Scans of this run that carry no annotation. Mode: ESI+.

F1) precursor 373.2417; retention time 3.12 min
95.0839 (73) 103.0666 (79) 107.0845 (67) 109.1003 (280)
117.0679 (67) 119.0842 (198) 123.1134 (112) 127.0377 (67)
133.0875 (204) 135.1175 (447) 136.0502 (76) 144.0776 (85)
151.1302 (76) 151.1620 (70) 166.0866 (67) 173.1289 (70)
175.1471 (271) 177.1114 (143) 184.1041 (67) 185.1169 (119)
193.0530 (73) 193.1584 (668) 194.1579 (106) 210.0926 (67)
210.1157 (73) 211.1685 (1000) 212.1721 (277) 219.1533 (70)
234.0677 (73) 241.1129 (70) 245.1709 (100) 260.0300 (128)
308.2101 (115) 312.0895 (70) 328.2137 (67) 353.2026 (94)

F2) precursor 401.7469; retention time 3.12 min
133.0855 (143) 149.0598 (57) 155.0699 (60) 186.0867 (74)
211.0937 (241) 212.0950 (60) 217.1008 (60) 219.1232 (74)
230.1132 (100) 252.1264 (48) 263.1487 (67) 275.1514 (52)
305.1529 (60) 327.1088 (69) 331.1666 (55) 347.1721 (69)
349.1893 (94) 382.2204 (151) 382.7227 (67) 383.2194 (89)
384.7418 (58) 385.2448 (58) 390.7334 (241) 391.2368 (184)
391.7331 (67) 392.7481 (201) 393.2121 (1000) 393.7133 (247)
394.2071 (69) 395.2277 (174) 395.7266 (72) 399.1943 (60)
399.2472 (64) 400.1890 (53)

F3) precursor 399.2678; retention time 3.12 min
133.0876 (229) 177.1113 (60) 189.0519 (52) 199.0927 (94)
211.0957 (64) 219.7895 (50) 243.1485 (54) 249.1215 (98)
252.1287 (56) 261.1308 (69) 263.1507 (73) 274.1432 (85)
293.6772 (119) 318.1623 (58) 338.1960 (102) 349.1875 (119)
382.2189 (401) 382.7205 (256) 383.2176 (67) 384.2319 (104)
384.7346 (71) 390.7327 (567) 391.2324 (237) 392.2298 (62)
392.7483 (50) 393.2120 (1000) 393.7136 (372) 394.2159 (69)
396.2187 (52) 397.2156 (69)

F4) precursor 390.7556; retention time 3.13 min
110.0622 (81) 133.0872 (180) 149.0219 (71) 177.1100 (146)
189.0793 (74) 195.1187 (152) 213.0945 (77) 221.1389 (139)
222.1440 (84) 230.1149 (124) 249.0525 (84) 252.1305 (124)
261.1315 (146) 263.1523 (195) 274.1398 (158) 285.1647 (204)
285.8360 (84) 287.1855 (74) 305.1581 (84) 307.1768 (115)
318.1725 (111) 320.1844 (87) 327.2004 (90) 329.1875 (121)
329.6848 (71) 338.6982 (84) 347.1625 (93) 349.1767 (87)
360.2118 (217) 375.7166 (84) 382.2190 (1000) 382.7218 (306)
383.2216 (136) 384.1920 (77) 384.2332 (180) 389.1450 (93)

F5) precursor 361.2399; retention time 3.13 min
92.0544 (265) 102.0661 (277) 105.0339 (241) 106.0714 (301)
127.0758 (253) 128.0436 (313) 133.0849 (627) 141.0935 (289)
142.0908 (313) 144.0752 (301) 144.1110 (289) 146.0940 (241)
147.1002 (301) 149.0186 (277) 155.1032 (241) 162.0706 (241)
163.0762 (1000) 164.0791 (843) 165.0749 (253) 175.0701 (265)
177.1137 (627) 181.0437 (241) 209.1514 (265) 215.1863 (253)
239.1442 (289) 263.0813 (313) 268.2010 (277) 269.2068 (265)
290.0937 (277) 291.1992 (301) 308.2252 (289) 316.2089 (253)
326.2348 (627) 329.1039 (277) 359.1702 (301) 359.2021 (373)

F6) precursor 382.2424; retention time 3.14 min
131.0736 (140) 133.0849 (954) 155.0724 (169) 175.0920 (182)
177.1126 (246) 186.1111 (119) 199.0975 (322) 219.1216 (148)
221.1356 (411) 232.1220 (250) 241.1371 (398) 244.0731 (119)
263.1525 (212) 265.1653 (186) 285.1586 (169) 305.1599 (127)
307.1743 (280) 338.1908 (114) 347.1696 (131) 351.6947 (153)
360.2070 (165) 362.2184 (297) 362.7226 (182) 370.7339 (153)
371.6957 (263) 373.2104 (1000) 373.7146 (470) 374.2170 (199)
379.2073 (148) 379.7621 (165) 380.2078 (288) 380.2491 (148)

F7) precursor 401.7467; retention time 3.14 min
123.0802 (129) 133.0851 (412) 174.0692 (95) 177.1102 (265)
199.1219 (146) 217.0802 (133) 219.1257 (139) 241.1338 (160)
261.1328 (129) 262.1404 (92) 276.1559 (139) 285.1692 (129)
307.1751 (126) 327.2022 (99) 351.1988 (119) 382.2212 (479)
382.6813 (99) 382.7238 (133) 383.1715 (112) 383.2573 (122)
384.2304 (153) 385.3930 (92) 390.7341 (316) 391.2292 (269)
392.7447 (197) 393.1478 (92) 393.2105 (1000) 393.7100 (245)
394.2040 (139) 395.2253 (418) 398.9879 (92) 400.2197 (102)

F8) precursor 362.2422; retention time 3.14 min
102.0673 (193) 105.0322 (315) 123.0846 (98) 124.0814 (185)
133.0854 (358) 135.0849 (91) 146.0979 (102) 153.0794 (110)
155.1064 (205) 163.0748 (1000) 167.1078 (98) 177.1116 (500)
197.1127 (122) 199.1310 (102) 213.1176 (98) 219.1220 (122)
221.1388 (366) 222.1393 (122) 235.1609 (94) 239.1484 (91)
243.1511 (220) 262.1179 (122) 265.1639 (154) 277.1964 (94)
291.1929 (91) 318.1987 (110) 326.2304 (358) 327.2068 (102)
342.6943 (98) 343.1544 (110) 343.8215 (118) 344.1582 (130)
344.2390 (130) 345.1563 (268) 353.7424 (110) 360.2096 (157)

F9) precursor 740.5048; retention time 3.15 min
131.0713 (132) 133.0858 (145) 136.0757 (138) 171.0736 (237)
177.1110 (276) 195.0803 (132) 201.1216 (151) 219.1179 (132)
221.1414 (151) 223.1862 (132) 232.9982 (138) 254.1453 (132)
267.1731 (138) 283.1699 (158) 295.1610 (132) 307.1533 (132)
309.1902 (204) 343.0993 (158) 419.9259 (138) 453.0878 (138)
457.1383 (145) 475.1443 (138) 478.7568 (145) 479.1266 (145)
483.1649 (145) 555.2232 (138) 621.2532 (138) 679.4011 (184)
680.4147 (204) 682.4010 (138) 720.3969 (158) 723.4314 (1000)
724.4377 (441) 725.4377 (283) 737.8503 (145) 738.4363 (250)

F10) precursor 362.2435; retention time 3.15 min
102.0670 (122) 105.0339 (102) 111.0745 (70) 133.0865 (838)
155.0983 (245) 163.0762 (807) 164.0780 (107) 165.0800 (107)
177.1131 (1000) 178.1137 (70) 186.1220 (70) 199.1255 (372)
200.1276 (135) 213.1090 (107) 221.1386 (677) 240.1475 (99)
243.1513 (143) 246.1455 (73) 256.1429 (78) 265.1673 (281)
283.1778 (78) 307.1927 (70) 308.2248 (102) 309.1874 (164)
326.2307 (427) 327.2322 (122) 340.2090 (117) 343.1519 (86)
344.1473 (109) 344.2448 (182) 344.7217 (70) 345.1580 (133)
345.2188 (96) 346.1602 (78) 356.7252 (76) 360.2044 (91)

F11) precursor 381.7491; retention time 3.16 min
131.0714 (66) 133.0842 (325) 166.0892 (61) 175.0964 (78)
177.1129 (203) 188.1033 (153) 195.0582 (61) 199.1199 (94)
207.1177 (64) 221.1376 (132) 232.1311 (141) 251.9411 (71)
254.1455 (109) 263.1555 (64) 265.1644 (118) 276.1600 (59)
277.0925 (71) 313.2742 (64) 317.7025 (66) 340.7052 (61)
351.2045 (90) 352.1972 (68) 359.1739 (94) 362.2236 (215)
362.7234 (295) 363.2260 (139) 370.7338 (170) 371.2356 (203)
373.2139 (1000) 373.7121 (297) 374.2155 (101) 374.2690 (61)
377.8893 (68) 379.2704 (78) 380.2133 (111)

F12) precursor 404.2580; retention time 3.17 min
102.0681 (268) 131.0690 (228) 133.0851 (913) 146.0963 (228)
155.0676 (228) 177.1110 (653) 182.1508 (315) 188.1075 (425)
199.1250 (378) 219.1257 (307) 221.1388 (480) 228.1348 (378)
241.1355 (323) 242.1419 (228) 243.1484 (283) 250.1486 (252)
263.1504 (740) 265.1653 (244) 285.1603 (338) 305.2016 (268)
307.1753 (331) 324.1238 (228) 349.2059 (323) 351.2115 (370)
360.1986 (236) 360.9243 (236) 384.7375 (346) 385.2598 (244)
392.7485 (283) 393.2415 (291) 395.2267 (1000) 395.7329 (874)
400.0489 (268)

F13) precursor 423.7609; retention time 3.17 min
133.0844 (156) 177.1119 (92) 195.0970 (61) 241.1363 (126)
265.1636 (76) 274.1375 (63) 285.1597 (59) 307.1650 (74)
318.1578 (101) 331.1737 (80) 349.1872 (145) 353.2489 (95)
360.7110 (65) 371.2327 (67) 391.1936 (61) 393.2147 (65)
404.2317 (412) 404.7353 (198) 405.2389 (63) 406.2490 (88)
409.7460 (59) 412.7424 (389) 413.2455 (206) 413.7487 (69)
414.7589 (206) 415.2239 (1000) 415.7265 (534) 416.2222 (82)
417.2367 (120) 417.7435 (166) 421.2613 (107) 421.7615 (118)

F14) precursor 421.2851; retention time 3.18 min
107.0822 (65) 112.0357 (58) 131.0804 (58) 133.0851 (79)
134.0861 (58) 155.0645 (72) 177.1089 (68) 226.0914 (61)
230.1066 (65) 241.1344 (63) 252.1281 (61) 274.1397 (58)
286.1385 (61) 347.1647 (84) 360.2159 (58) 367.2100 (65)
370.7349 (68) 380.2195 (82) 391.2012 (86) 393.2130 (117)
404.2302 (271) 404.7338 (217) 405.2279 (93) 405.7406 (84)
406.2621 (63) 412.7471 (930) 413.2493 (297) 413.7403 (98)
414.2456 (56) 414.7611 (124) 415.2234 (1000) 415.7258 (231)

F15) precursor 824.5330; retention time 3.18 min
109.0300 (396) 133.0797 (509) 141.0722 (358) 152.0407 (377)
191.0444 (377) 199.0883 (434) 200.0966 (358) 203.1058 (358)
217.1242 (434) 221.1060 (453) 225.1418 (358) 251.1023 (358)
261.1307 (415) 265.1653 (358) 266.1569 (415) 295.1473 (377)
303.0831 (509) 303.1074 (377) 333.7438 (377) 385.2525 (377)
395.2162 (377) 405.1896 (679) 431.1714 (434) 437.2281 (415)
453.2910 (434) 490.3013 (434) 501.3064 (396) 526.1657 (396)
663.7144 (396) 673.4612 (396) 684.3240 (377) 730.8409 (377)
807.4606 (868) 808.4589 (1000) 813.5042 (377) 821.3940 (396)

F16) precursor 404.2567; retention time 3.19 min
133.0853 (434) 134.0942 (230) 177.1114 (954) 187.1132 (133)
197.1128 (214) 199.1259 (250) 221.1376 (179) 231.1204 (214)
233.0790 (224) 241.1337 (265) 243.1539 (143) 263.1500 (291)
267.1242 (163) 285.1572 (377) 307.1748 (209) 328.7070 (133)
337.6742 (158) 350.2137 (158) 351.7035 (168) 367.2073 (153)
382.7317 (138) 384.2341 (204) 384.7491 (168) 392.7416 (265)
393.2118 (240) 394.2102 (281) 395.2251 (1000) 395.7278 (194)
396.2270 (184) 396.7291 (163) 401.7216 (204) 402.1272 (163)
402.1839 (168) 402.2312 (306)

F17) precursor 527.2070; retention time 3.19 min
110.0347 (45) 123.0118 (41) 123.0471 (56) 125.0588 (43)
127.0398 (41) 141.0556 (45) 147.0832 (41) 154.0638 (64)
173.0817 (55) 173.1000 (40) 177.1146 (43) 181.0488 (1000)
182.0545 (168) 183.0547 (68) 184.0716 (45) 185.0804 (294)
199.0608 (132) 204.0049 (49) 221.1473 (40) 257.1747 (40)
298.1022 (47) 325.0856 (60) 326.0946 (49) 343.1035 (198)
365.1348 (41) 365.2124 (41) 423.8952 (51) 489.3375 (43)
491.2481 (47) 503.8022 (45) 524.3716 (51) 525.0352 (56)
525.2357 (58) 525.2936 (56) 525.3723 (45) 525.6549 (43)

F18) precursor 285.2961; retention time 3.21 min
93.0624 (68) 97.1023 (90) 99.0753 (71) 107.0874 (74)
117.0896 (55) 121.1035 (68) 125.1000 (68) 135.1202 (81)
147.1146 (74) 149.1375 (61) 163.1404 (65) 167.1435 (68)
177.1332 (87) 177.1624 (77) 182.0676 (61) 184.1691 (1000)
185.1750 (210) 191.2011 (71) 199.1781 (68) 200.0910 (65)
201.1871 (74) 205.1880 (68) 217.1213 (61) 240.2214 (68)
248.1277 (68) 253.1100 (65) 265.0941 (61) 265.2236 (68)
266.0434 (65) 268.1504 (58) 268.2628 (61) 270.1352 (61)
271.1132 (142) 283.1117 (58) 283.1526 (168) 283.2636 (74)

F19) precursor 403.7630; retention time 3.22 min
133.0855 (316) 166.0814 (91) 177.1124 (384) 195.1229 (163)
210.1156 (95) 230.1513 (99) 233.0785 (156) 235.0584 (103)
243.1515 (221) 255.0399 (91) 256.1461 (106) 265.1639 (118)
276.1552 (99) 317.7131 (103) 318.1420 (95) 345.2127 (99)
351.7000 (95) 368.2127 (106) 373.2180 (156) 373.7198 (91)
383.2269 (114) 384.2339 (388) 384.7386 (141) 392.7479 (152)
393.2469 (331) 393.7426 (175) 394.2485 (148) 395.2270 (1000)
395.7282 (532) 396.2281 (167) 401.6870 (145) 401.7584 (163)
402.2629 (99)

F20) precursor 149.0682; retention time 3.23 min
105.0332 (1000) 105.0659 (81) 108.9616 (100) 118.0444 (118)
121.0310 (123) 121.1055 (90)

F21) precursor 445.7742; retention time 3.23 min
129.0534 (67) 133.0837 (90) 147.1026 (80) 177.1137 (108)
211.0302 (75) 219.1254 (108) 221.1398 (72) 232.1403 (103)
233.0773 (1000) 234.0822 (397) 235.0868 (137) 240.1106 (75)
285.1625 (90) 309.1870 (101) 331.1767 (116) 347.1665 (85)
393.2101 (103) 404.7791 (70) 419.2297 (64) 426.2456 (265)
426.7474 (167) 434.7579 (389) 435.0320 (77) 435.2599 (394)
435.7640 (343) 436.8169 (70) 437.2372 (863) 437.7412 (469)
438.2348 (139) 439.2586 (88) 443.1591 (64) 443.2386 (131)
443.2716 (253)

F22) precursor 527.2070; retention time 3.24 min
110.0373 (77) 123.0472 (52) 125.0248 (49) 137.0598 (56)
144.0991 (49) 153.0555 (198) 154.0628 (95) 155.0339 (47)
181.0498 (1000) 182.0501 (112) 185.0804 (200) 186.0864 (86)
189.0574 (49) 191.0885 (56) 199.0617 (200) 209.0795 (49)
221.0765 (49) 234.1529 (52) 239.0336 (47) 241.0719 (69)
265.1169 (52) 275.0920 (49) 293.1004 (54) 325.0878 (133)
343.1001 (342) 363.2094 (56) 371.0375 (47) 398.7180 (47)
426.2360 (54) 434.3149 (49) 437.8022 (58) 487.1545 (49)
491.3234 (71) 516.3751 (54) 524.3311 (56) 524.7610 (52)

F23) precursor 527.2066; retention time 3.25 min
95.0503 (31) 108.0209 (35) 110.0362 (50) 114.0884 (34)
123.0063 (36) 125.0599 (65) 126.0632 (34) 133.0843 (39)
139.0410 (39) 140.0452 (67) 153.0538 (117) 154.0606 (70)
155.0713 (71) 171.0649 (40) 181.0490 (1000) 182.0538 (77)
185.0816 (215) 186.0877 (77) 199.0611 (210) 200.0611 (81)
205.1083 (30) 208.0688 (30) 228.1019 (32) 233.0842 (30)
275.0941 (51) 278.1042 (38) 283.1624 (48) 289.0854 (35)
301.1136 (30) 322.2118 (30) 325.0909 (211) 343.1006 (261)
344.1039 (73) 354.2138 (30) 394.2289 (31) 520.2812 (32)

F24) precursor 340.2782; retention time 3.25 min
95.0503 (154) 100.0752 (147) 100.0911 (184) 100.1118 (676)
105.0326 (346) 110.0580 (154) 112.0736 (169) 119.0509 (199)
149.0914 (169) 163.0746 (1000) 164.0813 (184) 170.0377 (162)
173.1341 (184) 181.0500 (426) 182.1543 (404) 185.1360 (162)
199.1840 (154) 203.1470 (162) 209.1631 (235) 210.1473 (412)
213.1874 (243) 227.0488 (154) 233.0408 (169) 243.1671 (184)
263.1329 (154) 276.7287 (338) 277.2341 (316) 309.2056 (169)
316.0604 (206) 319.0719 (184) 323.1968 (250) 325.1990 (250)
331.2520 (162) 332.7368 (191) 334.6962 (162) 338.1052 (390)

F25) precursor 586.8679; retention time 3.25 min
105.0725 (182) 133.0875 (364) 137.0655 (189) 149.0549 (168)
179.1367 (210) 181.0501 (231) 195.1248 (301) 202.1748 (175)
233.0813 (343) 261.1308 (455) 273.1861 (189) 287.1551 (196)
381.1234 (189) 393.2057 (217) 435.2434 (168) 437.2409 (217)
474.2478 (168) 481.2655 (266) 525.2836 (175) 554.2354 (189)
564.2974 (217) 567.3309 (392) 567.8179 (238) 572.5874 (175)
575.8367 (1000) 576.3466 (643) 576.8479 (461) 577.8325 (266)
578.3175 (846) 578.8214 (559) 579.3224 (378) 580.3220 (231)
584.0524 (182) 584.3522 (713) 584.8582 (461) 585.3536 (266)

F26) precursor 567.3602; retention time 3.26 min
133.0862 (298) 137.0655 (76) 149.0962 (86) 155.0694 (117)
157.0854 (70) 180.0799 (70) 181.0499 (171) 196.1231 (73)
261.1321 (95) 303.0867 (76) 307.7007 (79) 341.7088 (73)
343.0962 (136) 415.2782 (76) 437.2438 (117) 444.2046 (79)
448.7943 (92) 467.2340 (79) 481.2509 (70) 499.1944 (98)
501.3155 (83) 535.2896 (70) 542.2717 (83) 542.7833 (86)
555.3171 (76) 556.3057 (657) 556.8124 (397) 557.3051 (133)
557.7961 (203) 558.2335 (76) 564.2905 (114) 564.8210 (1000)
565.3242 (594) 565.8240 (194)

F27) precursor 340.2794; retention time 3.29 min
100.0761 (165) 100.1125 (547) 123.0781 (165) 141.1190 (216)
155.0463 (158) 163.0761 (1000) 181.0495 (259) 182.1106 (173)
182.1538 (554) 183.1676 (209) 199.1789 (360) 209.1657 (223)
210.1471 (324) 211.1776 (180) 213.0539 (158) 213.1775 (281)
214.1784 (173) 223.1232 (165) 227.1740 (309) 228.1620 (158)
237.1377 (165) 251.1559 (187) 276.7258 (964) 277.2369 (281)
277.7364 (158) 299.2054 (187) 300.7859 (165) 308.2326 (302)
321.1808 (165) 323.1797 (223) 326.2759 (245) 331.7561 (158)
332.7568 (173) 336.2179 (158) 338.1047 (345) 338.2053 (273)

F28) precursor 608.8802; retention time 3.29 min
122.0623 (121) 133.0852 (316) 135.1057 (108) 151.0446 (137)
155.0710 (125) 178.1190 (183) 265.1475 (121) 305.1526 (221)
337.1048 (121) 345.0762 (108) 349.1887 (196) 365.1407 (146)
368.7127 (108) 393.2112 (329) 437.2338 (125) 438.2433 (112)
449.1693 (125) 481.2621 (117) 526.2936 (158) 566.2729 (112)
586.3012 (146) 589.3400 (312) 589.8394 (158) 594.3460 (108)
597.8566 (392) 598.3607 (362) 598.8563 (125) 600.3370 (508)
600.8319 (312) 601.3292 (142) 605.3815 (129) 606.3694 (1000)
606.8680 (437) 607.3022 (112) 607.3677 (200)

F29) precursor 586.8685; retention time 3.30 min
111.0442 (236) 133.0850 (262) 175.0914 (173) 185.0820 (120)
199.0977 (147) 243.1217 (147) 283.1738 (142) 305.1573 (191)
331.1768 (142) 361.1196 (138) 371.2249 (205) 393.2095 (156)
419.2158 (120) 437.2340 (165) 470.2559 (124) 477.2222 (129)
481.2522 (245) 503.2485 (187) 525.2788 (222) 531.8821 (129)
567.3322 (387) 567.8383 (147) 568.3165 (187) 575.8455 (1000)
576.3413 (520) 576.8456 (138) 576.8936 (173) 577.3456 (169)
578.3197 (707) 578.8220 (685) 579.3253 (213) 584.3586 (623)
584.8580 (876) 585.3605 (249)

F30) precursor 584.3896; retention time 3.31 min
91.0481 (105) 127.0489 (97) 133.0834 (154) 147.0448 (101)
153.0574 (97) 155.0768 (109) 180.1200 (97) 181.0510 (166)
190.1196 (101) 195.0971 (97) 217.1015 (130) 227.1721 (97)
243.1252 (158) 261.1319 (121) 314.1512 (97) 349.1771 (130)
350.1828 (138) 365.1493 (130) 393.2095 (134) 419.0972 (97)
433.2054 (105) 437.2319 (186) 466.2076 (121) 472.0209 (109)
481.2582 (158) 494.1259 (101) 505.2585 (113) 511.3051 (97)
567.3341 (255) 567.8361 (215) 575.8458 (1000) 576.3458 (684)
576.8422 (364) 578.3202 (725) 578.8210 (360)

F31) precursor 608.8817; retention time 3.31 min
121.0682 (115) 133.0840 (683) 144.0776 (115) 177.1149 (202)
195.1193 (149) 221.1398 (130) 237.0980 (139) 243.1265 (120)
265.1466 (154) 293.1425 (149) 305.1563 (529) 315.1316 (120)
325.2059 (178) 337.1132 (115) 349.1791 (159) 352.0172 (125)
375.2035 (125) 393.2122 (154) 412.7339 (125) 434.7460 (115)
437.2424 (236) 481.2642 (120) 555.2611 (125) 558.3137 (221)
589.3476 (236) 597.8541 (596) 598.3613 (144) 598.8599 (149)
600.3358 (630) 600.8369 (558) 601.3319 (159) 602.3500 (293)
606.3698 (1000) 606.8688 (481) 607.3732 (524)

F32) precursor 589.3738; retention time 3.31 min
99.0417 (81) 111.0447 (135) 114.0934 (79) 133.0863 (214)
195.1205 (76) 217.0980 (70) 243.1207 (81) 261.1295 (241)
277.1006 (70) 283.1935 (68) 290.1615 (81) 305.1523 (135)
349.1874 (152) 365.1355 (76) 394.2146 (70) 437.2320 (163)
470.2602 (100) 477.2405 (70) 494.7580 (76) 503.2566 (73)
505.9828 (70) 525.2959 (79) 540.7822 (73) 564.5711 (70)
565.2834 (76) 578.3205 (618) 578.8216 (228) 579.3278 (230)
579.8159 (106) 586.3038 (266) 586.4719 (70) 586.8346 (1000)
586.9198 (68) 587.3396 (542) 587.8359 (369)

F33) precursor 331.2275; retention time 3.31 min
105.0314 (381) 106.0366 (272) 112.0716 (129) 114.0906 (157)
121.0660 (197) 123.1134 (136) 133.1027 (129) 140.0493 (129)
149.0613 (1000) 150.0611 (129) 152.0163 (143) 169.1005 (150)
179.0463 (129) 182.0704 (136) 183.0939 (136) 184.0691 (150)
206.0833 (143) 218.1245 (184) 259.1779 (136) 261.1783 (157)
271.1591 (129) 276.2078 (143) 277.1780 (109) 279.1630 (136)
313.1969 (157) 315.1629 (122) 316.1205 (136) 329.1545 (143)
329.1897 (388)

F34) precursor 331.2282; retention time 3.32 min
91.0538 (74) 104.0540 (65) 105.0347 (146) 106.0469 (65)
109.0612 (71) 116.0698 (68) 120.0849 (91) 121.0616 (68)
134.0931 (71) 143.1089 (91) 144.1063 (84) 149.0597 (1000)
150.0641 (165) 155.1107 (81) 157.1103 (74) 163.0805 (78)
177.0884 (74) 189.0959 (81) 190.1223 (74) 208.0258 (78)
213.1758 (74) 222.1628 (74) 225.1151 (97) 233.1744 (68)
242.1328 (78) 260.2192 (71) 272.8806 (71) 287.1287 (113)
288.1060 (71) 295.3047 (68) 311.2297 (71) 312.2195 (71)
316.2187 (68) 321.8837 (91) 329.1970 (220) 329.2496 (68)

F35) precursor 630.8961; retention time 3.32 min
96.0532 (136) 117.0959 (126) 133.0847 (359) 177.1139 (170)
181.0508 (160) 217.1066 (160) 239.1504 (189) 249.1184 (126)
269.1071 (126) 287.1530 (184) 289.1598 (150) 305.1603 (291)
393.2096 (257) 437.2350 (374) 503.2380 (136) 520.2769 (121)
525.2786 (121) 567.3333 (136) 591.3083 (150) 611.3536 (160)
611.8628 (189) 619.8712 (743) 620.3657 (374) 620.8642 (141)
622.3491 (922) 622.8437 (660) 623.3553 (218) 628.3318 (146)
628.3832 (1000) 628.8848 (524) 629.3760 (344)

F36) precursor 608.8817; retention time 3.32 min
95.0498 (134) 111.0426 (130) 133.0858 (433) 155.0720 (211)
177.1112 (149) 195.1172 (107) 261.1376 (134) 283.1768 (172)
287.1451 (130) 365.1380 (176) 366.1404 (138) 375.1928 (119)
393.2074 (123) 437.2339 (180) 470.2688 (130) 471.2911 (107)
474.4385 (107) 477.2314 (111) 479.2575 (126) 481.2631 (119)
503.2476 (134) 597.8534 (862) 598.3597 (280) 598.8615 (161)
598.9499 (119) 599.3658 (188) 600.3352 (628) 600.8353 (628)
601.3316 (153) 601.8388 (157) 606.3721 (950) 606.8715 (1000)
607.3752 (241)

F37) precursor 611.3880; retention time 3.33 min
133.0856 (275) 177.1095 (89) 178.1111 (63) 218.0980 (68)
221.1364 (68) 331.1449 (87) 349.1811 (102) 366.1414 (81)
376.2025 (76) 391.1638 (71) 393.2071 (110) 394.2171 (71)
415.2297 (63) 437.2351 (121) 481.2630 (231) 481.7678 (89)
513.6860 (71) 536.3095 (92) 542.6608 (73) 545.3643 (66)
556.1516 (73) 562.1833 (92) 582.8184 (68) 587.5316 (68)
597.8557 (89) 600.3354 (491) 600.8397 (239) 601.3338 (163)
601.5266 (71) 608.3173 (449) 608.3904 (79) 608.8470 (1000)
609.2737 (71) 609.3474 (855) 609.4703 (73) 609.8513 (199)

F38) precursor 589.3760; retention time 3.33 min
131.0739 (236) 133.0850 (472) 134.0931 (187) 149.0623 (195)
177.1097 (439) 233.0955 (187) 239.1453 (342) 243.1216 (317)
275.1251 (285) 299.0782 (179) 305.1578 (260) 327.2036 (195)
331.1835 (277) 332.1768 (277) 349.1768 (268) 365.1411 (236)
367.2064 (268) 382.2198 (195) 437.2396 (285) 448.2582 (228)
470.2776 (203) 534.6229 (211) 535.1931 (187) 559.3820 (195)
564.3113 (187) 567.4422 (244) 567.8231 (293) 576.7292 (244)
578.3216 (333) 578.8210 (423) 582.8376 (203) 586.8353 (1000)
587.2830 (203) 587.3362 (879) 587.7833 (195) 587.8328 (325)

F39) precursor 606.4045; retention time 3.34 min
95.0464 (92) 99.0436 (177) 125.0600 (92) 129.0556 (155)
133.0848 (291) 177.1092 (118) 195.1248 (96) 223.0970 (103)
296.1695 (100) 301.1238 (140) 305.1557 (310) 349.1887 (144)
350.1901 (100) 393.2152 (151) 437.2353 (255) 442.4443 (107)
480.2588 (96) 481.2636 (218) 503.2447 (114) 526.2889 (96)
555.3169 (114) 588.9055 (96) 589.3373 (387) 589.8491 (140)
597.8576 (937) 598.3567 (480) 598.8573 (387) 599.3569 (103)
599.8159 (103) 600.3328 (1000) 600.8395 (716) 601.3307 (92)
603.9139 (96) 604.2490 (125) 604.2937 (100) 604.3543 (188)

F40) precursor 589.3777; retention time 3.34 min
111.0459 (863) 133.0856 (922) 151.0983 (510) 155.0677 (961)
156.0902 (568) 159.0625 (549) 161.1278 (549) 165.0964 (510)
171.0294 (647) 177.1153 (843) 197.0876 (471) 221.1350 (490)
231.0660 (451) 236.0856 (529) 239.1521 (588) 245.1334 (627)
247.1359 (568) 271.7453 (451) 283.1866 (588) 285.8493 (451)
287.1512 (568) 306.1628 (471) 346.2145 (490) 349.1893 (588)
365.1363 (549) 365.1822 (529) 409.2351 (510) 482.2782 (1000)
484.8401 (490) 501.7918 (529) 545.3265 (529) 578.3239 (863)
579.3148 (471) 586.8297 (882) 587.3304 (706) 587.8402 (549)

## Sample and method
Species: Homo sapiens
MS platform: maXis
Material: skin swab
Project: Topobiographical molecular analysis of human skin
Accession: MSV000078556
